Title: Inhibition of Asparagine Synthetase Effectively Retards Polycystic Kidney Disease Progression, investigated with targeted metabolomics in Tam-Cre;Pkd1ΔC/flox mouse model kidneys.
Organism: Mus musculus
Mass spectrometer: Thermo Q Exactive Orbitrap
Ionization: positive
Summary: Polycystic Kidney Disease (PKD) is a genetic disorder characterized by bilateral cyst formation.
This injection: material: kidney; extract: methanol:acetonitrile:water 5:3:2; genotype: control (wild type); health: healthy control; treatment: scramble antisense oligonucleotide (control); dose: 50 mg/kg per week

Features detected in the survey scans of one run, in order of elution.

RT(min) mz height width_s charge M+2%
3.94 121.065 1.3e5 3 - -
3.94 99.015 1.3e5 2 - -
3.94 143.963 1.1e5 2 - -
3.94 158.003 9.6e5 35 - -
3.94 132.978 1.3e5 14 - -
3.94 182.992 1.2e5 4 - -
3.94 146.081 9.8e4 2 - -
3.94 124.978 8.9e4 1 - -
3.95 70.013 1.7e5 4 - -
3.95 130.086 1.1e5 4 - -
3.95 288.135 9.0e4 5 - -
3.95 99.515 2.3e5 2 - -
3.95 252.401 1.5e5 3 - -
3.95 255.232 1.3e5 5 - -
3.95 92.014 8.5e4 1 - -
3.96 158.961 1.1e6 5 - -
3.96 141.995 4.6e5 17 - -
3.96 121.966 1.7e5 5 - -
3.96 117.538 1.4e5 4 - -
3.96 124.087 9.1e4 2 - -
3.97 80.050 1.9e6 5 - -
3.97 119.029 7.1e5 4 - -
3.97 131.035 4.9e5 3 - -
3.97 359.819 4.7e5 9 - -
3.97 182.980 3.1e5 3 - -
3.97 247.943 2.9e5 14 - -
3.97 199.029 2.4e5 15 - -
3.97 72.937 2.2e5 4 - -
3.97 464.722 1.7e5 11 - -
3.97 157.006 1.4e5 4 - -
3.97 277.905 1.2e5 12 - -
3.97 287.633 3.5e5 6 - -
3.97 113.029 3.0e5 2 - -
3.97 155.987 2.8e5 7 - -
3.97 288.889 2.8e5 6 - -
3.97 364.798 1.9e5 10 - -
3.97 116.962 1.4e5 5 - -
3.97 106.022 1.3e5 7 - -
3.97 142.956 1.2e5 3 - -
3.97 148.018 1.1e5 4 - -
3.97 78.500 2.2e5 1 - -
3.97 520.340 1.9e5 4 - -
3.97 173.030 1.0e5 2 - -
3.97 104.522 9.8e4 2 - -
3.98 109.524 1.0e6 9 - -
3.98 111.023 4.5e5 2 - -
3.98 100.014 3.4e5 2 - -
3.98 234.957 3.2e5 11 - -
3.98 405.238 2.0e5 4 - -
3.98 227.944 1.2e5 2 - -
3.98 297.242 1.2e5 7 - -
3.98 118.017 1.1e5 6 - -
3.98 111.968 1.8e6 27 - -
3.98 172.006 7.9e5 25 - -
3.98 97.969 4.4e5 8 - -
3.98 246.862 4.1e5 5 - -
3.98 119.523 4.1e5 14 - -
3.98 182.991 3.9e5 9 - -
3.98 288.892 3.6e5 5 - -
3.98 331.915 1.8e5 3 - -
3.98 405.824 1.6e5 5 - -
3.98 102.128 1.3e5 4 - -
3.98 328.922 1.1e5 1 - -
3.99 329.919 3.6e5 3 - -
3.99 129.979 3.3e5 14 - -
3.99 259.894 3.3e5 7 - -
3.99 300.920 3.0e5 12 - -
3.99 303.904 2.1e5 10 - -
3.99 420.545 1.9e5 5 - -
3.99 115.979 1.6e5 11 - -
3.99 102.092 1.5e5 2 - -
3.99 91.028 1.4e5 3 - -
3.99 98.016 4.1e5 5 - -
3.99 96.961 2.5e5 6 - -
3.99 318.792 2.1e5 4 - -
3.99 272.914 1.6e5 9 - -
3.99 83.038 1.5e5 8 - -
3.99 318.907 1.3e5 4 - -
3.99 312.943 8.9e4 2 - -
4.00 127.979 3.0e5 3 - -
4.00 286.892 2.1e5 4 - -
4.00 69.495 2.0e5 3 - -
4.00 261.465 1.6e5 3 - -
4.00 275.938 1.1e5 3 - -
4.00 153.127 1.1e5 5 - -
4.00 101.012 1.5e5 5 - -
4.00 336.803 1.5e5 18 - -
4.00 173.001 1.3e5 13 - -
4.01 107.020 7.4e5 11 - -
4.01 119.029 6.7e5 3 - -
4.01 113.518 1.1e5 6 - -
4.01 113.517 2.1e5 3 - -
4.01 99.516 2.4e5 1 - -
4.01 333.931 1.3e5 3 - -
4.01 109.516 9.7e4 14 - -
4.01 140.041 9.0e4 5 - -
4.01 224.996 8.0e4 2 - -
4.01 196.997 7.9e4 2 - -
4.02 149.988 5.4e5 4 - -
4.02 101.071 1.4e5 4 - -
4.02 99.015 1.0e5 2 - -
4.02 90.010 9.4e4 4 - -
4.02 99.010 3.4e5 9 - -
4.02 130.979 1.7e5 17 - -
4.02 252.401 1.3e5 5 - -
4.02 128.071 8.5e4 4 - -
4.03 115.964 1.2e6 14 - -
4.03 117.028 4.9e5 2 - -
4.03 100.014 2.9e5 9 - -
4.03 155.987 2.7e5 1 - -
4.03 182.993 1.1e5 5 - -
4.03 105.520 1.3e6 6 - -
4.03 200.996 7.2e5 11 - -
4.03 167.013 4.7e5 4 - -
4.03 201.991 4.5e5 23 - -
4.03 154.995 2.2e5 2 - -
4.03 354.932 1.2e5 4 - -
4.03 330.163 1.1e5 4 - -
4.03 106.022 9.8e4 4 - -
4.03 345.931 9.7e4 6 - -
4.04 152.995 1.7e6 2 - -
4.04 108.015 4.3e5 11 - -
4.04 182.981 4.2e5 6 - -
4.04 98.016 4.0e5 5 - -
4.04 154.987 3.4e5 4 - -
4.04 111.530 2.9e5 11 - -
4.04 154.986 2.2e5 9 - -
4.04 89.003 2.2e5 6 - -
4.04 227.944 1.2e5 2 - -
4.04 115.017 9.3e4 2 - -
4.04 72.937 2.1e5 3 - -
4.04 156.994 1.4e5 12 - -
4.04 328.909 9.3e4 2 - -
4.05 184.986 2.5e6 2 - -
4.05 154.994 2.5e5 5 - -
4.05 143.959 2.5e5 4 - -
4.05 199.949 1.8e5 5 - -
4.05 92.504 1.4e5 2 - -
4.05 101.011 1.3e5 6 - -
4.05 111.985 1.2e5 9 - -
4.05 133.530 1.1e5 5 - -
4.05 123.964 1.1e5 5 - -
4.05 110.513 8.0e4 2 - -
4.05 144.982 1.9e6 2 - -
4.05 155.987 2.3e5 3 - -
4.05 357.823 1.2e5 4 - -
4.05 200.991 9.6e4 4 - -
4.05 290.913 8.4e4 5 - -
4.05 188.458 8.2e4 2 - -
4.06 95.044 1.6e5 11 - -
4.06 119.029 4.9e5 6 - -
4.06 191.001 1.6e5 4 - -
4.06 102.128 9.3e4 5 - -
4.06 119.517 1.4e5 6 - -
4.06 120.025 1.3e5 2 - -
4.06 195.102 1.1e5 10 - -
4.07 184.986 2.1e6 2 - -
4.07 186.956 2.0e6 4 - -
4.07 152.995 1.7e6 8 - -
4.07 74.096 4.3e5 13 - -
4.07 200.990 1.2e5 5 - -
4.07 327.919 9.9e4 2 - -
4.07 110.520 2.6e6 5 - -
4.07 68.994 2.4e6 1 - -
4.07 120.526 1.4e5 6 - -
4.07 170.961 9.5e4 3 - -
4.07 505.749 9.3e4 5 - -
4.07 503.158 8.8e4 8 - -
4.08 154.993 3.2e5 1 - -
4.08 363.790 1.8e5 8 - -
4.08 140.981 1.1e5 4 - -
4.08 124.039 9.2e4 2 - -
4.08 79.018 8.6e4 1 - -
4.08 197.992 2.1e5 13 - -
4.08 131.035 1.8e5 2 - -
4.08 133.975 1.4e5 3 - -
4.08 214.004 1.1e5 7 - -
4.08 199.001 8.4e4 4 - -
4.08 120.025 8.3e4 2 - -
4.09 117.028 3.2e5 6 - -
4.09 168.484 2.9e5 3 - -
4.09 449.814 9.8e4 3 - -
4.09 345.931 8.5e4 3 - -
4.09 344.215 8.2e4 8 - -
4.09 204.967 3.0e5 16 - -
4.09 441.189 1.8e5 2 - -
4.09 306.901 1.1e5 2 - -
4.10 329.919 1.8e5 5 - -
4.10 78.500 1.7e5 3 - -
4.10 217.998 1.7e5 10 - -
4.10 200.991 1.5e5 9 - -
4.10 420.041 1.2e5 6 - -
4.10 187.959 1.1e5 2 - -
4.10 100.112 7.7e4 3 - -
4.10 165.994 1.6e5 17 - -
4.10 116.962 1.0e5 4 - -
4.11 227.983 3.3e5 14 - -
4.11 182.990 2.1e5 9 - -
4.11 288.893 1.8e5 3 - -
4.11 89.003 1.1e5 2 - -
4.11 146.973 1.0e5 8 - -
4.11 147.971 7.7e5 12 - -
4.11 107.020 5.9e5 2 - -
4.11 156.976 3.7e5 7 - -
4.11 404.816 2.9e5 9 - -
4.11 119.528 2.5e5 2 - -
4.11 155.987 2.0e5 3 - -
4.11 149.956 1.5e5 14 - -
4.11 70.013 1.3e5 2 - -
4.11 131.035 1.2e5 1 - -
4.11 187.958 1.2e5 4 - -
4.12 199.988 2.5e6 16 - -
4.12 184.986 1.8e6 4 - -
4.12 112.520 4.2e5 10 - -
4.12 97.969 2.9e5 4 - -
4.12 108.518 2.1e5 2 - -
4.12 72.937 1.7e5 11 - -
4.12 288.889 1.4e5 4 - -
4.12 201.008 1.1e5 12 - -
4.12 86.006 1.1e5 7 - -
4.12 143.963 9.5e4 10 - -
4.12 94.546 9.5e4 8 - -
4.12 173.996 8.6e4 1 - -
4.12 270.106 8.1e4 2 - -
4.12 176.972 1.4e6 18 - -
4.12 299.913 5.0e5 13 - -
4.12 182.981 2.5e5 2 - -
4.12 141.955 1.4e5 3 - -
4.12 481.725 1.2e5 6 - -
4.12 381.800 8.8e4 6 - -
4.12 115.968 7.9e4 6 - -
4.13 143.959 1.7e5 2 - -
4.13 217.003 1.4e5 9 - -
4.13 145.955 1.3e5 5 - -
4.13 294.863 1.3e5 7 - -
4.13 91.028 8.9e4 12 - -
4.13 97.969 2.4e5 1 - -
4.13 131.035 2.0e5 2 - -
4.13 117.935 1.5e5 4 - -
4.13 119.517 1.1e5 3 - -
4.13 138.495 9.6e4 3 - -
4.13 102.092 9.4e4 5 - -
4.13 170.469 8.4e4 2 - -
4.14 99.015 1.2e5 6 - -
4.14 275.889 1.2e5 6 - -
4.14 186.993 2.1e5 12 - -
4.14 92.504 1.1e5 7 - -
4.14 156.994 9.7e4 8 - -
4.14 209.428 7.9e4 8 - -
4.15 171.993 1.7e6 11 1 -
4.15 114.972 4.1e5 7 - -
4.15 119.536 1.5e5 8 - -
4.15 153.127 9.4e4 4 - -
4.15 154.979 8.8e4 10 - -
4.15 169.998 1.3e5 12 - -
4.15 264.451 1.1e5 8 - -
4.15 187.960 1.1e5 11 - -
4.15 68.993 2.0e6 2 - -
4.15 304.892 8.7e5 19 - -
4.15 97.969 2.4e5 2 - -
4.15 143.040 2.0e5 17 - -
4.15 143.959 1.8e5 2 - -
4.15 133.975 1.5e5 9 - -
4.15 354.932 9.6e4 5 - -
4.15 101.096 9.2e4 2 - -
4.15 130.905 8.4e4 2 - -
4.15 190.993 8.4e4 3 - -
4.16 120.026 1.5e5 4 - -
4.16 155.987 1.2e5 2 - -
4.16 369.352 1.1e5 2 - -
4.16 306.892 9.8e4 10 - -
4.16 132.102 8.4e4 4 - -
4.16 278.897 7.9e4 8 - -
4.16 119.957 7.8e4 8 - -
4.16 112.528 2.4e6 1 - -
4.16 119.029 3.6e5 5 - -
4.16 141.995 3.6e5 13 - -
4.16 190.004 8.2e4 3 - -
4.16 402.821 8.0e4 5 - -
4.17 276.897 7.3e5 21 - -
4.17 154.992 4.1e5 2 - -
4.17 114.972 3.3e5 1 - -
4.17 98.016 2.9e5 4 - -
4.17 113.029 2.3e5 4 - -
4.17 159.962 2.0e5 14 - -
4.17 162.998 1.8e5 12 - -
4.17 184.961 1.7e5 15 - -
4.17 119.517 1.6e5 3 - -
4.17 274.901 1.4e5 8 - -
4.17 154.995 1.2e5 4 - -
4.17 69.494 9.0e4 6 - -
4.17 169.086 8.2e4 6 - -
4.17 89.003 1.2e5 3 - -
4.17 241.027 8.5e4 2 - -
4.17 138.980 8.3e4 7 - -
4.18 77.999 2.5e6 5 - -
4.18 258.886 1.5e5 8 - -
4.18 220.936 1.1e5 5 - -
4.18 101.012 1.5e5 2 - -
4.18 99.515 1.2e5 2 - -
4.18 449.294 8.7e4 6 - -
4.19 186.956 2.2e6 7 - -
4.19 100.510 1.6e6 2 - -
4.19 130.966 8.9e5 19 - -
4.19 96.961 2.0e5 14 - -
4.19 182.981 1.6e5 7 - -
4.19 302.896 1.2e5 14 - -
4.19 172.996 1.0e5 6 - -
4.19 196.997 9.3e4 4 - -
4.19 318.908 9.0e4 8 - -
4.19 156.966 5.1e5 18 - -
4.19 98.016 2.7e5 5 - -
4.19 155.987 1.5e5 2 - -
4.19 69.495 9.1e4 5 - -
4.19 199.949 8.1e4 3 - -
4.19 261.491 9.4e4 13 - -
4.20 68.994 1.7e6 2 - -
4.20 105.520 7.6e5 9 - -
4.20 206.938 1.0e5 10 - -
4.20 158.081 9.9e4 7 - -
4.20 107.020 4.2e5 4 - -
4.20 120.526 8.8e4 4 - -
4.21 108.518 1.9e5 7 - -
4.21 99.515 1.6e5 2 - -
4.21 87.505 8.9e4 7 - -
4.21 96.011 7.8e4 4 - -
4.21 114.967 4.0e5 13 - -
4.21 100.014 3.0e5 4 - -
4.21 119.517 1.3e5 1 - -
4.21 329.919 1.1e5 6 - -
4.21 102.128 8.8e4 4 - -
4.21 89.003 8.4e4 2 - -
4.22 113.029 2.4e5 4 - -
4.22 247.468 1.0e5 5 - -
4.22 160.984 7.8e4 4 - -
4.22 186.956 1.9e6 2 - -
4.22 90.526 1.3e6 16 - -
4.22 143.959 2.2e5 13 - -
4.22 163.991 8.0e4 5 - -
4.23 174.977 1.0e5 15 - -
4.23 68.993 1.8e6 2 - -
4.23 110.018 5.1e5 5 - -
4.23 85.076 9.1e4 3 - -
4.24 112.528 2.0e6 1 - -
4.24 91.505 3.9e5 2 - -
4.24 88.509 2.6e6 1 - -
4.24 149.988 2.3e5 5 - -
4.24 117.066 7.9e4 4 - -
4.24 106.022 7.8e4 3 - -
4.24 77.999 2.2e6 1 - -
4.24 110.023 4.7e5 3 - -
4.24 100.014 2.3e5 2 - -
4.24 154.995 1.2e5 3 - -
4.24 155.987 1.0e5 2 - -
4.24 95.044 1.0e5 4 - -
4.24 190.993 9.1e4 8 - -
4.25 112.018 2.5e6 1 - -
4.25 184.986 1.4e6 5 - -
4.25 97.969 1.9e5 5 - -
4.25 182.991 1.7e5 4 - -
4.25 99.015 1.1e5 3 - -
4.25 116.962 9.4e4 11 - -
4.25 112.528 2.0e6 2 - -
4.26 117.028 1.8e5 5 - -
4.26 111.023 1.8e5 3 - -
4.26 110.523 1.1e5 2 - -
4.27 90.507 7.6e5 1 - -
4.27 119.517 1.3e5 4 - -
4.27 102.509 9.1e4 6 - -
4.27 190.004 8.2e4 11 - -
4.27 107.020 3.8e5 5 - -
4.27 83.060 3.2e5 9 - -
4.27 119.029 2.9e5 4 - -
4.28 112.528 2.0e6 1 - -
4.28 88.509 1.9e6 1 - -
4.28 90.507 9.9e5 8 - -
4.28 137.988 3.2e5 7 - -
4.28 78.500 1.3e5 1 - -
4.28 264.451 1.2e5 3 - -
4.28 111.522 7.9e5 7 - -
4.28 115.964 7.4e5 7 - -
4.28 110.542 1.1e5 12 - -
4.28 290.913 9.1e4 4 - -
4.30 149.988 1.5e5 12 - -
4.30 101.012 9.8e4 5 - -
4.30 155.987 9.3e4 2 - -
4.31 88.509 2.2e6 2 - -
4.31 114.526 8.4e4 12 - -
4.31 94.045 3.1e5 11 - -
4.31 89.011 1.4e5 5 - -
4.31 182.991 1.1e5 3 - -
4.31 78.501 8.0e4 6 - -
4.32 112.520 2.3e5 5 - -
4.32 99.015 1.2e5 4 - -
4.33 68.993 1.4e6 1 - -
4.33 110.519 4.8e5 1 - -
4.33 161.970 1.2e5 6 - -
4.33 186.956 1.4e6 5 - -
4.33 184.986 1.1e6 2 - -
4.33 119.029 2.4e5 5 - -
